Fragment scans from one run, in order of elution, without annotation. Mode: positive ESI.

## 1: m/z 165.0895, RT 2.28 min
Dominant [over 50%]: m/z 165.090
Minor [4 to 15%]: m/z 95.085,109.098,119.088,131.089,137.061,143.995,147.079,147.117,161.018

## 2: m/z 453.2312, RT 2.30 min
Dominant [over 50%]: m/z 453.227
Major [15 to 50%]: m/z 435.220,451.217
Minor [4 to 15%]: m/z 145.093,210.109,265.117,267.170,374.105,436.222,451.160

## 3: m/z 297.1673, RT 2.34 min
Dominant [over 50%]: m/z 297.166
Minor [4 to 15%]: m/z 100.049,149.062,151.033,169.053,191.112,203.109,215.076,279.166,295.151

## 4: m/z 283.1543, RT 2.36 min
Dominant [over 50%]: m/z 283.152
Major [15 to 50%]: m/z 265.140
Minor [4 to 15%]: m/z 225.109,267.177,281.138
Trace [up to 4%]: m/z 119.018,123.080,191.107,247.121,279.048

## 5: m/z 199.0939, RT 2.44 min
Dominant [over 50%]: m/z 199.096
Minor [4 to 15%]: m/z 80.058,95.086,123.082,130.057,141.091,170.051,170.948,181.088,191.143

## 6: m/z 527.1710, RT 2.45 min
Dominant [over 50%]: m/z 527.170
Major [15 to 50%]: m/z 267.154,283.150,285.020,287.021,317.084,323.146
Minor [4 to 15%]: m/z 156.012,265.143,281.143

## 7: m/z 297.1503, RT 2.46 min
Dominant [over 50%]: m/z 133.064,279.141,295.152
Major [15 to 50%]: m/z 107.047,149.095,184.007,199.077,211.077,225.092,237.095

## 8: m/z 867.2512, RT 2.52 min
Dominant [over 50%]: m/z 285.021
Major [15 to 50%]: m/z 156.010,249.113,287.017
Minor [4 to 15%]: m/z 267.123,283.156,286.023,288.023,605.226
Trace [up to 4%]: m/z 350.069

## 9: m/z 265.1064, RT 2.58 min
Dominant [over 50%]: m/z 249.111,265.105
Major [15 to 50%]: m/z 159.081,187.076
Minor [4 to 15%]: m/z 98.976,143.086,145.063,160.082,174.068,205.078

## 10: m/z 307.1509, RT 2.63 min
Dominant [over 50%]: m/z 307.149
Minor [4 to 15%]: m/z 155.108,167.065,173.093,190.067,207.163,251.133,263.145,289.142,305.137

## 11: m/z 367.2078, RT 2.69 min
Dominant [over 50%]: m/z 367.205
Major [15 to 50%]: m/z 218.124,236.137,365.192
Minor [4 to 15%]: m/z 165.093,179.071,235.098,331.192,351.187,365.161

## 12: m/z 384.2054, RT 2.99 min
Dominant [over 50%]: m/z 384.204
Minor [4 to 15%]: m/z 89.059,188.109,381.699,382.195
Trace [up to 4%]: m/z 99.043,133.096,177.111,189.134,232.130

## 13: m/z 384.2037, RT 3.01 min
Dominant [over 50%]: m/z 384.205
Minor [4 to 15%]: m/z 166.091,188.104,381.699
Trace [up to 4%]: m/z 144.077,254.146,365.198,374.216,382.202,382.225

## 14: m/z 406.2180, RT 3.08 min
Dominant [over 50%]: m/z 406.220
Minor [4 to 15%]: m/z 89.063,133.088,181.071,225.100,283.178,343.223,395.218,403.708,404.202

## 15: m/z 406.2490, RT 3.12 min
Dominant [over 50%]: m/z 89.060,133.087
Major [15 to 50%]: m/z 80.056,124.083,155.100,177.113,199.124,221.141
Minor [4 to 15%]: m/z 87.045,102.067

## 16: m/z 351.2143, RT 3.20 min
Dominant [over 50%]: m/z 351.213
Minor [4 to 15%]: m/z 333.201,349.199
Trace [up to 4%]: m/z 89.059,119.084,140.041,177.086,235.093,312.155,315.185

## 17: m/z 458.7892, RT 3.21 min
Dominant [over 50%]: m/z 89.060,133.085,166.089,177.112
Major [15 to 50%]: m/z 155.101,188.105,199.126,221.137
Minor [4 to 15%]: m/z 144.078,232.132

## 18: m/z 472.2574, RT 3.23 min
Dominant [over 50%]: m/z 472.257
Major [15 to 50%]: m/z 469.251
Minor [4 to 15%]: m/z 89.061,133.085,144.078,166.090,188.105,295.135,461.269,469.752

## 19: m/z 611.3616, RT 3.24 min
Dominant [over 50%]: m/z 611.361
Minor [4 to 15%]: m/z 609.343
Trace [up to 4%]: m/z 89.061,133.089,223.114,265.142,367.206,383.144,608.417,609.235

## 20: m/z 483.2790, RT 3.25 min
Dominant [over 50%]: m/z 89.060,133.085,166.090,177.113,188.105
Major [15 to 50%]: m/z 144.077,210.118,221.137,232.127,481.239

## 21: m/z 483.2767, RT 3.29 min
Dominant [over 50%]: m/z 89.061,133.086,177.112
Major [15 to 50%]: m/z 87.043,144.075,188.102,199.126,465.273,481.239,481.283

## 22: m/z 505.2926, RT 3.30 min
Dominant [over 50%]: m/z 89.060,133.085,177.113
Major [15 to 50%]: m/z 144.078,166.090,188.104,210.115,232.131,254.137
Minor [4 to 15%]: m/z 243.147

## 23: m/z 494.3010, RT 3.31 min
Dominant [over 50%]: m/z 89.060,133.086,177.112
Major [15 to 50%]: m/z 102.069,124.082,155.098,199.126,221.140
Minor [4 to 15%]: m/z 80.055,491.267

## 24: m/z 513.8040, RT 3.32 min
Dominant [over 50%]: m/z 89.060,133.087,177.112,188.102,505.788,511.245
Major [15 to 50%]: m/z 166.092,210.116,232.135,511.343

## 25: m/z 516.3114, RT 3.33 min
Dominant [over 50%]: m/z 133.086
Major [15 to 50%]: m/z 89.060,155.099,177.113,199.126,221.137,513.268
Minor [4 to 15%]: m/z 80.055,124.079,188.103

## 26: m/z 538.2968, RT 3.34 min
Dominant [over 50%]: m/z 538.297
Minor [4 to 15%]: m/z 89.061,133.087,184.072,188.101,254.144,527.308,527.806,535.287,535.805

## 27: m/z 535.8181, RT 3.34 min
Dominant [over 50%]: m/z 133.085,254.143,527.307,535.814
Major [15 to 50%]: m/z 89.061,166.089,177.112,210.116,221.139,527.804

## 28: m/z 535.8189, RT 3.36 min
Dominant [over 50%]: m/z 89.059,133.085,155.096,177.112
Major [15 to 50%]: m/z 199.127,527.312,527.807,533.271,534.235,534.280

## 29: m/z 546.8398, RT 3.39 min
Dominant [over 50%]: m/z 89.059,133.085,177.111
Major [15 to 50%]: m/z 144.078,166.091,210.117,221.138,232.132,254.145,545.282

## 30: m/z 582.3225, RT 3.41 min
Dominant [over 50%]: m/z 582.322
Minor [4 to 15%]: m/z 89.061,133.085,177.109,184.075,571.331,579.318,579.816,579.854,580.346

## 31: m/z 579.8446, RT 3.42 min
Dominant [over 50%]: m/z 133.086,184.074,571.330,571.838,579.847
Major [15 to 50%]: m/z 89.059,137.060,177.110,210.115,577.359

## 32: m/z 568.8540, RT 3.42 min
Dominant [over 50%]: m/z 184.073
Major [15 to 50%]: m/z 89.060,133.085,567.301
Minor [4 to 15%]: m/z 144.079,177.114,188.103,199.126,221.131,568.850

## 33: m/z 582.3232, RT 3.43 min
Dominant [over 50%]: m/z 582.323
Minor [4 to 15%]: m/z 89.059,133.089,144.078,177.114,184.074,232.131,579.317,579.832,580.341

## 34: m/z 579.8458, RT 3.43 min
Dominant [over 50%]: m/z 89.060,571.332,571.838,579.846
Major [15 to 50%]: m/z 133.085,177.112,221.138,232.128,254.144,577.256

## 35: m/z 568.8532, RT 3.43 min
Dominant [over 50%]: m/z 184.074
Major [15 to 50%]: m/z 89.060,188.106,567.315
Minor [4 to 15%]: m/z 133.087,166.090,177.112,185.079,221.138,243.153

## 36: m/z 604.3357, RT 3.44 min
Dominant [over 50%]: m/z 604.337
Major [15 to 50%]: m/z 601.854,602.361
Minor [4 to 15%]: m/z 89.062,133.085,254.148,593.341,593.852,594.344,601.321

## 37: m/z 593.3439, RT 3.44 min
Dominant [over 50%]: m/z 89.058,133.084,283.168,307.169
Major [15 to 50%]: m/z 107.050,166.091,177.113,188.103,349.180,593.340

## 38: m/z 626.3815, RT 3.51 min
Dominant [over 50%]: m/z 623.032
Major [15 to 50%]: m/z 89.059,133.085,155.100,177.111,221.142,624.035
Minor [4 to 15%]: m/z 243.154,623.870,624.371

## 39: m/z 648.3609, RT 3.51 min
Dominant [over 50%]: m/z 648.361
Major [15 to 50%]: m/z 645.881,646.390
Minor [4 to 15%]: m/z 133.089,210.120,221.140,232.131,637.374,645.332
Trace [up to 4%]: m/z 276.152

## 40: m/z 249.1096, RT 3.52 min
Dominant [over 50%]: m/z 249.112
Minor [4 to 15%]: m/z 125.027,132.045,146.997,147.117,157.067,163.116,167.071,191.107,245.147

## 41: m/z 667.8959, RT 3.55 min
Dominant [over 50%]: m/z 667.899
Major [15 to 50%]: m/z 133.082,177.109,184.075,188.107,351.215,659.387,659.884,665.429,665.921

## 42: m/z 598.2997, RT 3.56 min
Dominant [over 50%]: m/z 184.074,598.299
Minor [4 to 15%]: m/z 185.076,595.361,596.332,596.359
Trace [up to 4%]: m/z 125.000,133.086,167.075,595.275

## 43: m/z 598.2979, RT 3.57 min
Dominant [over 50%]: m/z 184.074,598.300
Minor [4 to 15%]: m/z 185.076,595.363,596.321,596.370
Trace [up to 4%]: m/z 125.002,133.085,186.076,595.284

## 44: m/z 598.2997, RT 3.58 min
Dominant [over 50%]: m/z 184.073,598.299
Major [15 to 50%]: m/z 595.358
Minor [4 to 15%]: m/z 185.078,595.275,596.342,596.372
Trace [up to 4%]: m/z 89.060,188.105,428.202

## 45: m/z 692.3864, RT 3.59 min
Dominant [over 50%]: m/z 692.386
Major [15 to 50%]: m/z 133.086,349.196,351.213,689.913
Minor [4 to 15%]: m/z 89.061,223.097,391.204,689.339,690.413

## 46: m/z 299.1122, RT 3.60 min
Dominant [over 50%]: m/z 83.050,99.082,109.062,155.002,187.107,211.063,229.256,279.133,297.143,297.163

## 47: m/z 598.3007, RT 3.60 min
Dominant [over 50%]: m/z 184.073,598.297
Major [15 to 50%]: m/z 595.352
Minor [4 to 15%]: m/z 133.086,178.094,357.138,437.245,595.263,596.313,596.358

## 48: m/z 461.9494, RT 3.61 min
Dominant [over 50%]: m/z 89.059,133.087,177.109
Major [15 to 50%]: m/z 102.068,121.064,124.080,188.100,199.123,221.139,459.238

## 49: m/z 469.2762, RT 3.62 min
Dominant [over 50%]: m/z 89.059,133.084,467.257
Major [15 to 50%]: m/z 102.068,124.081,155.100,166.094,177.113,188.105,245.141

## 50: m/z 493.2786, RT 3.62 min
Dominant [over 50%]: m/z 493.281
Major [15 to 50%]: m/z 89.059,491.262
Minor [4 to 15%]: m/z 124.079,133.085,144.075,210.120,221.121,365.200,490.269

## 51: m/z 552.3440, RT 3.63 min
Dominant [over 50%]: m/z 89.061,133.085,265.142,549.309
Major [15 to 50%]: m/z 155.101,177.113,199.127,207.137,549.258,550.288

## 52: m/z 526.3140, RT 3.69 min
Dominant [over 50%]: m/z 133.085,166.090,188.103
Major [15 to 50%]: m/z 89.060,124.085,144.076,155.101,178.091,523.244,523.287

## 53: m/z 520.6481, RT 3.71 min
Dominant [over 50%]: m/z 89.061,133.087,177.113
Major [15 to 50%]: m/z 124.079,141.090,146.090,155.096,166.089,188.109,221.134

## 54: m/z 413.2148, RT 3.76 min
Dominant [over 50%]: m/z 413.213
Minor [4 to 15%]: m/z 133.105,143.072,165.081,175.114,183.098,227.113,245.141,411.203,411.277

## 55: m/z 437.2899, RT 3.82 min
Dominant [over 50%]: m/z 437.287
Major [15 to 50%]: m/z 435.206,435.236,435.272
Minor [4 to 15%]: m/z 155.105,207.095,265.145
Trace [up to 4%]: m/z 197.120,251.084,313.199

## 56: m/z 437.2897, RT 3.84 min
Dominant [over 50%]: m/z 435.272,437.286
Minor [4 to 15%]: m/z 133.083,165.094,221.076,335.180,417.227,417.256,419.268,419.318

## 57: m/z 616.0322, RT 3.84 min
Dominant [over 50%]: m/z 89.058,133.085,168.109,188.102,247.934,289.944,475.963,613.326
Major [15 to 50%]: m/z 276.162,393.965

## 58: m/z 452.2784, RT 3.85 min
Dominant [over 50%]: m/z 335.175,393.226,435.275,449.262,450.253
Major [15 to 50%]: m/z 165.135,241.111,293.131,336.182,362.159

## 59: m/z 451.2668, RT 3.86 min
Dominant [over 50%]: m/z 451.270
Major [15 to 50%]: m/z 335.182,393.225,449.254
Minor [4 to 15%]: m/z 89.059,333.168,394.228,431.264,433.257,448.744

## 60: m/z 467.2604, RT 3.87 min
Dominant [over 50%]: m/z 465.246,467.264
Major [15 to 50%]: m/z 251.125,465.286
Minor [4 to 15%]: m/z 87.043,124.080,171.094,189.114,263.082,464.227
